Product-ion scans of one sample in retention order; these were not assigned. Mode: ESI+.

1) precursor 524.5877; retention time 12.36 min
{"peak_list": [[239.198, 3], [241.020, 4], [285.021, 4], [313.260, 100], [314.230, 13], [315.183, 2], [327.131, 4], [329.175, 3], [331.204, 11], [333.215, 3], [355.241, 4], [357.691, 9], [358.259, 9], [359.189, 92], [359.685, 45], [360.158, 41], [360.684, 8], [361.211, 8], [380.349, 2], [380.995, 3], [382.959, 2], [387.131, 6], [389.994, 2], [391.175, 5], [406.105, 3], [435.259, 3], [461.131, 5], [463.212, 4], [479.166, 6], [481.119, 5], [490.124, 2], [506.655, 3], [507.145, 2], [508.929, 2]]}

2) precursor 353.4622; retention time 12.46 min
{"peak_list": [[142.176, 15], [148.897, 16], [200.991, 15], [250.022, 23], [275.189, 20], [278.970, 15], [313.083, 17], [331.760, 16], [332.014, 23], [334.078, 100], [334.772, 17], [335.083, 54], [341.144, 18]]}

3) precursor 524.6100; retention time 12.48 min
{"peak_list": [[208.978, 7], [225.157, 7], [238.985, 8], [240.125, 6], [240.902, 6], [285.181, 8], [292.244, 7], [298.212, 6], [313.312, 76], [314.267, 22], [327.185, 15], [328.119, 6], [357.737, 14], [358.697, 7], [359.176, 100], [359.685, 40], [360.192, 39], [360.671, 13], [385.177, 8], [388.179, 5], [435.262, 10], [436.233, 6], [463.296, 13], [464.254, 6], [465.362, 13], [473.270, 7], [479.270, 36], [482.382, 6], [483.063, 13], [493.035, 8], [501.667, 7], [504.196, 6], [505.110, 28], [506.145, 10], [507.402, 18], [508.360, 11]]}

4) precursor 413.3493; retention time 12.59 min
{"peak_list": [[157.034, 5], [163.084, 3], [198.959, 3], [214.147, 3], [215.076, 3], [218.147, 3], [223.105, 5], [229.094, 6], [251.168, 6], [259.073, 4], [267.017, 3], [270.236, 3], [272.967, 49], [273.991, 4], [281.178, 3], [282.085, 3], [285.162, 7], [286.133, 7], [286.996, 9], [288.206, 3], [294.960, 3], [299.931, 4], [301.136, 5], [302.084, 3], [311.210, 3], [340.959, 3], [352.412, 7], [366.379, 7], [376.210, 3], [378.238, 5], [385.235, 5], [394.263, 28], [394.767, 6], [395.269, 47], [396.394, 100], [411.384, 3]]}

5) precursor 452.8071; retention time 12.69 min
{"peak_list": [[172.220, 11], [184.207, 7], [198.101, 5], [310.294, 12], [312.360, 100], [313.360, 21], [314.387, 3], [379.216, 2], [433.251, 25], [434.266, 18], [435.226, 6], [442.397, 2]]}

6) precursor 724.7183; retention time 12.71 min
{"peak_list": [[389.260, 3], [399.213, 8], [477.296, 4], [495.312, 5], [496.246, 3], [522.286, 3], [523.272, 7], [524.317, 3], [538.395, 3], [541.306, 9], [556.293, 4], [557.295, 4], [564.273, 3], [570.330, 9], [571.346, 5], [577.285, 4], [588.225, 6], [605.322, 4], [620.375, 10], [621.336, 6], [623.284, 8], [624.349, 5], [638.385, 8], [639.316, 9], [640.309, 3], [652.348, 9], [656.350, 9], [657.362, 19], [658.291, 9], [659.322, 3], [670.364, 100], [671.338, 43], [688.375, 30], [689.319, 11], [706.356, 12], [707.353, 6]]}

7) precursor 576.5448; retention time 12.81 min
{"peak_list": [[266.116, 4], [278.121, 5], [280.148, 2], [400.243, 2], [430.200, 5], [458.226, 2], [508.380, 5], [509.322, 3], [511.243, 7], [512.245, 2], [526.310, 13], [527.276, 7], [528.366, 5], [529.265, 17], [530.268, 9], [540.253, 14], [541.222, 8], [558.302, 100], [559.267, 36], [560.282, 8]]}

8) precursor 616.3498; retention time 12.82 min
{"peak_list": [[179.032, 23], [207.954, 74], [292.114, 58], [307.126, 32], [320.022, 21], [336.117, 24], [360.193, 24], [440.207, 28], [441.161, 20], [444.265, 21], [455.346, 24], [457.126, 24], [468.525, 20], [470.227, 24], [471.161, 21], [483.429, 21], [498.234, 28], [516.292, 22], [524.282, 33], [529.298, 23], [549.167, 31], [567.295, 24], [568.293, 29], [569.221, 30], [570.217, 24], [580.358, 31], [581.416, 56], [581.716, 40], [584.376, 23], [585.264, 87], [586.300, 87], [597.235, 68], [598.308, 100], [599.271, 54], [600.216, 23], [602.215, 30]]}

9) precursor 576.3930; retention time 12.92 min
{"peak_list": [[232.084, 3], [278.143, 4], [280.188, 4], [296.143, 6], [336.113, 6], [337.179, 4], [343.147, 3], [356.237, 3], [429.300, 5], [436.201, 3], [445.107, 4], [492.285, 4], [498.361, 3], [508.375, 3], [510.388, 6], [511.392, 4], [525.313, 4], [526.321, 7], [529.295, 23], [530.349, 4], [539.312, 9], [540.355, 7], [541.348, 4], [553.289, 25], [553.783, 38], [554.307, 25], [554.784, 4], [555.332, 5], [556.307, 9], [557.298, 40], [558.283, 100], [559.277, 24], [559.431, 3], [560.259, 5], [574.344, 56], [574.807, 15]]}

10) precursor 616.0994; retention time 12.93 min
{"peak_list": [[235.922, 4], [253.240, 3], [288.058, 4], [318.162, 3], [320.143, 9], [335.193, 23], [336.112, 100], [337.136, 17], [352.795, 3], [385.215, 26], [401.171, 12], [402.291, 6], [414.182, 9], [427.180, 5], [454.198, 6], [466.239, 4], [467.263, 5], [485.240, 37], [486.235, 10], [500.174, 5], [526.188, 3], [559.409, 9], [567.330, 7], [569.232, 3], [570.462, 3], [571.326, 6], [582.400, 3], [584.310, 11], [585.291, 4], [585.905, 3], [586.282, 17], [587.242, 6], [596.370, 6], [597.380, 7], [598.245, 4], [598.480, 3]]}

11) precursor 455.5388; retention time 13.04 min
{"peak_list": [[227.056, 20], [243.241, 21], [294.928, 15], [301.174, 28], [309.052, 17], [310.085, 16], [311.117, 22], [314.963, 16], [325.062, 18], [330.804, 14], [379.061, 14], [394.960, 21], [396.925, 18], [403.295, 13], [409.451, 28], [411.359, 20], [412.226, 19], [413.121, 100], [414.225, 18], [415.054, 24], [415.291, 25], [416.082, 21], [420.335, 22], [431.984, 21], [432.817, 18], [434.891, 15], [436.175, 26], [436.949, 24], [437.204, 48], [437.509, 16], [438.348, 51], [439.348, 25], [439.703, 24], [441.959, 23], [452.170, 19], [453.551, 23]]}

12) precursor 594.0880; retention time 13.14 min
{"peak_list": [[280.117, 2], [296.147, 24], [297.120, 4], [298.163, 6], [476.279, 9], [511.312, 4], [512.458, 3], [526.315, 4], [527.300, 3], [528.332, 4], [529.259, 9], [530.221, 3], [540.340, 5], [547.292, 4], [558.305, 34], [559.304, 8], [574.380, 2], [576.306, 100], [577.258, 25]]}

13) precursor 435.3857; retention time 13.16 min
{"peak_list": [[124.991, 15], [180.022, 41], [206.115, 30], [281.084, 33], [295.108, 43], [306.147, 13], [307.132, 30], [317.990, 14], [321.149, 20], [338.397, 44], [349.062, 17], [350.272, 13], [353.240, 13], [358.140, 25], [358.792, 36], [369.053, 17], [377.294, 100], [379.084, 38], [388.178, 29], [388.959, 27], [390.086, 45], [393.366, 31], [394.027, 14], [394.337, 25], [399.179, 26], [404.364, 65], [406.209, 15], [408.377, 18], [412.492, 46], [413.737, 42], [416.147, 24], [416.960, 35], [417.350, 64], [418.301, 64], [418.991, 32], [424.523, 65]]}

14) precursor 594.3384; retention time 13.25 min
{"peak_list": [[263.194, 2], [280.129, 3], [296.128, 31], [297.132, 9], [298.156, 6], [309.188, 3], [314.174, 4], [337.285, 2], [388.253, 2], [411.306, 2], [476.220, 10], [477.236, 4], [509.352, 3], [511.290, 8], [512.404, 5], [526.311, 3], [527.363, 4], [528.310, 5], [529.251, 7], [530.291, 5], [547.259, 5], [548.249, 3], [557.185, 3], [557.704, 2], [558.302, 29], [559.333, 13], [572.522, 2], [574.376, 5], [575.461, 4], [575.823, 5], [576.266, 100], [577.334, 36], [583.197, 2]]}

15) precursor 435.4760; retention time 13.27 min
{"peak_list": [[227.053, 27], [239.151, 25], [278.085, 27], [329.209, 29], [336.921, 27], [338.272, 71], [346.116, 20], [356.367, 29], [359.210, 44], [363.147, 42], [372.108, 26], [375.264, 31], [376.225, 27], [379.206, 27], [385.706, 77], [386.041, 35], [387.700, 44], [388.418, 23], [389.056, 25], [392.332, 28], [398.303, 21], [405.673, 34], [413.255, 43], [413.794, 42], [414.115, 28], [416.240, 37], [417.278, 84], [418.323, 100], [422.824, 44], [424.487, 23], [424.780, 24], [425.213, 27], [425.872, 21], [427.280, 30], [430.659, 26], [433.908, 21]]}

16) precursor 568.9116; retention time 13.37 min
{"peak_list": [[184.081, 6], [198.090, 2], [295.726, 2], [296.113, 100], [297.103, 11], [298.108, 16], [314.083, 16], [452.260, 8], [505.150, 2], [523.242, 6], [532.269, 16], [533.300, 6], [550.251, 16], [551.323, 7], [552.080, 2]]}

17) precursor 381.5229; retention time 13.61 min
{"peak_list": [[129.052, 32], [153.053, 48], [154.898, 35], [167.111, 29], [170.897, 19], [193.146, 21], [209.209, 55], [236.085, 34], [239.053, 22], [243.022, 14], [251.085, 21], [260.116, 38], [266.022, 48], [269.241, 35], [283.116, 36], [288.023, 31], [290.022, 47], [317.178, 15], [334.959, 20], [335.214, 27], [339.110, 30], [340.022, 23], [341.146, 77], [357.210, 20], [358.228, 34], [358.665, 15], [359.337, 31], [359.990, 33], [361.185, 17], [363.107, 100], [364.178, 16], [364.834, 31], [365.203, 50], [379.366, 56]]}

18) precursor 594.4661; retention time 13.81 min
{"peak_list": [[184.074, 3], [195.976, 4], [225.029, 3], [266.141, 5], [278.177, 3], [279.117, 4], [280.241, 6], [296.160, 100], [297.125, 13], [298.111, 27], [312.135, 5], [313.185, 2], [314.138, 31], [315.110, 3], [363.358, 5], [415.353, 2], [426.203, 2], [476.317, 2], [508.303, 4], [509.144, 3], [526.386, 6], [540.354, 10], [541.332, 3], [558.291, 90], [559.285, 33], [576.297, 56], [577.308, 13]]}

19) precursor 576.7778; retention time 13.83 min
{"peak_list": [[184.076, 2], [236.003, 2], [263.206, 4], [264.122, 3], [266.093, 6], [277.282, 3], [278.100, 4], [279.257, 8], [280.183, 3], [296.165, 5], [298.239, 2], [313.277, 2], [314.176, 3], [335.364, 3], [336.107, 73], [376.293, 2], [418.133, 3], [425.285, 4], [442.169, 2], [460.303, 3], [478.492, 3], [493.327, 3], [508.321, 2], [510.291, 4], [526.295, 7], [528.372, 5], [529.322, 3], [540.415, 9], [541.252, 7], [542.215, 2], [545.309, 5], [546.363, 2], [557.483, 4], [558.290, 100], [559.302, 33], [560.367, 14]]}

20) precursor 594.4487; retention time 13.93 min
{"peak_list": [[263.267, 3], [266.189, 3], [267.004, 2], [278.159, 2], [279.163, 3], [280.178, 3], [295.222, 2], [296.125, 100], [297.121, 11], [298.128, 20], [312.068, 14], [313.076, 4], [314.133, 27], [315.079, 5], [316.370, 3], [325.079, 3], [425.318, 3], [460.258, 2], [476.326, 3], [526.217, 4], [527.238, 3], [530.377, 3], [531.290, 6], [540.301, 10], [541.322, 4], [557.953, 6], [558.285, 46], [559.340, 24], [560.348, 4], [561.320, 8], [575.103, 3], [575.462, 5], [576.256, 63], [577.328, 16], [578.259, 8], [592.413, 3]]}

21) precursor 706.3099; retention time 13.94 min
{"peak_list": [[405.242, 4], [409.283, 100], [410.289, 22], [423.223, 16], [435.275, 10], [436.239, 4], [463.243, 34], [464.284, 7], [475.249, 4], [504.328, 4], [519.335, 14], [522.229, 4], [523.256, 14], [541.326, 4], [557.330, 5], [559.289, 7], [570.294, 11], [571.286, 5], [575.283, 38], [576.283, 11], [577.254, 51], [578.304, 16], [579.252, 5], [599.288, 4], [617.300, 30], [618.316, 11], [619.332, 4], [652.406, 5], [670.318, 7], [671.386, 5], [686.313, 9], [687.429, 13], [688.391, 11], [689.352, 8], [703.454, 6], [704.427, 30]]}

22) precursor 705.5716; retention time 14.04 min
{"peak_list": [[335.202, 9], [409.320, 19], [423.211, 8], [447.244, 14], [463.241, 13], [503.188, 7], [519.378, 6], [523.279, 15], [555.294, 9], [557.319, 10], [559.328, 21], [560.315, 7], [561.360, 6], [570.310, 5], [575.300, 32], [576.331, 10], [577.323, 100], [578.303, 37], [615.246, 7], [617.352, 14], [618.404, 7], [623.391, 13], [638.387, 6], [656.302, 7], [657.314, 13], [667.410, 5], [668.347, 11], [669.449, 9], [670.375, 24], [685.379, 11], [686.183, 6], [686.401, 9], [687.398, 18], [688.362, 29], [703.036, 17], [703.477, 94]]}

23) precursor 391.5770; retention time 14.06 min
{"peak_list": [[113.045, 5], [149.001, 100], [150.039, 10], [167.003, 28], [199.168, 2], [251.130, 3], [259.833, 3], [260.252, 5], [260.964, 3], [267.134, 4], [268.150, 13], [269.133, 3], [279.062, 45], [280.042, 5]]}

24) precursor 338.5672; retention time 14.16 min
{"peak_list": [[111.141, 5], [121.130, 6], [125.160, 4], [128.116, 2], [135.163, 7], [137.168, 4], [139.118, 3], [149.191, 9], [151.136, 2], [153.166, 4], [156.186, 3], [163.182, 8], [170.171, 3], [177.199, 7], [184.184, 3], [191.199, 6], [198.170, 3], [205.199, 5], [206.212, 3], [212.218, 3], [219.187, 5], [226.226, 6], [237.251, 4], [240.226, 3], [247.217, 3], [251.228, 4], [254.185, 4], [265.299, 3], [268.256, 5], [282.217, 4], [283.263, 2], [303.311, 83], [304.282, 23], [305.354, 2], [321.304, 100], [322.289, 20]]}

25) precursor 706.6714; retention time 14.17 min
{"peak_list": [[426.085, 4], [441.252, 4], [498.225, 4], [504.258, 4], [505.258, 6], [523.288, 50], [524.275, 20], [534.225, 3], [538.312, 4], [539.165, 4], [564.242, 5], [570.254, 10], [571.315, 4], [572.241, 4], [588.261, 5], [594.290, 5], [623.336, 68], [624.346, 30], [626.321, 7], [638.364, 8], [639.385, 11], [640.414, 10], [652.327, 8], [656.327, 24], [657.338, 14], [658.320, 7], [659.327, 9], [670.368, 100], [671.324, 47], [672.351, 7], [687.238, 3], [687.826, 4], [688.382, 80], [688.867, 4], [689.390, 36], [704.446, 5]]}

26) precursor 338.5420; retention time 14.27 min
{"peak_list": [[109.149, 6], [114.085, 2], [121.115, 7], [125.152, 4], [135.080, 9], [139.172, 4], [142.180, 3], [149.133, 7], [151.177, 3], [163.129, 10], [165.203, 2], [170.196, 2], [177.188, 7], [181.128, 2], [191.203, 4], [193.186, 3], [195.166, 4], [198.161, 3], [207.092, 3], [209.160, 2], [212.217, 5], [219.234, 7], [221.229, 3], [226.252, 5], [233.247, 6], [240.241, 7], [247.187, 4], [248.190, 2], [254.264, 6], [268.148, 3], [282.300, 4], [303.263, 96], [304.282, 21], [321.262, 100], [322.332, 21]]}

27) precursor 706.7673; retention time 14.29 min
{"peak_list": [[314.108, 10], [337.187, 10], [393.331, 10], [394.319, 10], [407.081, 10], [423.222, 16], [465.293, 12], [504.415, 23], [505.358, 11], [519.381, 25], [523.272, 52], [524.257, 27], [525.369, 11], [540.303, 11], [559.275, 17], [563.244, 8], [570.275, 16], [577.350, 74], [578.296, 18], [591.340, 9], [595.358, 11], [621.359, 9], [623.298, 49], [624.331, 12], [640.336, 9], [656.357, 16], [657.402, 34], [660.384, 16], [670.338, 100], [671.319, 37], [673.110, 9], [674.021, 9], [688.404, 86], [689.321, 44], [690.304, 11], [704.451, 75]]}

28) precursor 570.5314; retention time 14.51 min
{"peak_list": [[183.998, 3], [296.113, 100], [297.146, 15], [298.086, 2], [314.070, 10], [315.128, 2], [513.357, 10], [514.401, 4], [540.300, 2]]}

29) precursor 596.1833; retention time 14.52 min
{"peak_list": [[184.022, 3], [247.132, 2], [278.139, 3], [296.113, 100], [297.079, 13], [298.145, 8], [299.239, 3], [314.084, 7], [560.357, 20], [561.252, 6], [577.258, 2], [578.293, 19], [579.259, 7]]}

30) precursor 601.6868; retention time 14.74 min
{"peak_list": [[261.081, 4], [265.192, 5], [280.960, 3], [291.095, 3], [323.897, 3], [335.131, 4], [344.340, 3], [357.178, 3], [374.210, 3], [415.221, 4], [419.265, 4], [445.209, 3], [458.224, 5], [483.313, 100], [484.357, 30], [490.211, 8], [491.198, 4], [499.404, 3], [505.531, 3], [516.305, 3], [523.363, 14], [524.357, 6], [533.382, 3], [536.953, 3], [545.290, 74], [546.282, 25], [547.374, 7], [563.297, 3], [565.221, 4], [582.159, 4], [583.311, 5], [583.517, 3], [584.237, 5], [585.414, 9], [589.710, 3], [590.584, 3]]}

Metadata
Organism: Fungi
Mass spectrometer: amaZon X
Preparation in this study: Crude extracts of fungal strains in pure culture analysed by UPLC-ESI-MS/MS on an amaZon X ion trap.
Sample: method: UPLC-ESI-MS/MS, amaZon X; setting: root endosphere isolate; material: crude extract of pure fungal culture
Title: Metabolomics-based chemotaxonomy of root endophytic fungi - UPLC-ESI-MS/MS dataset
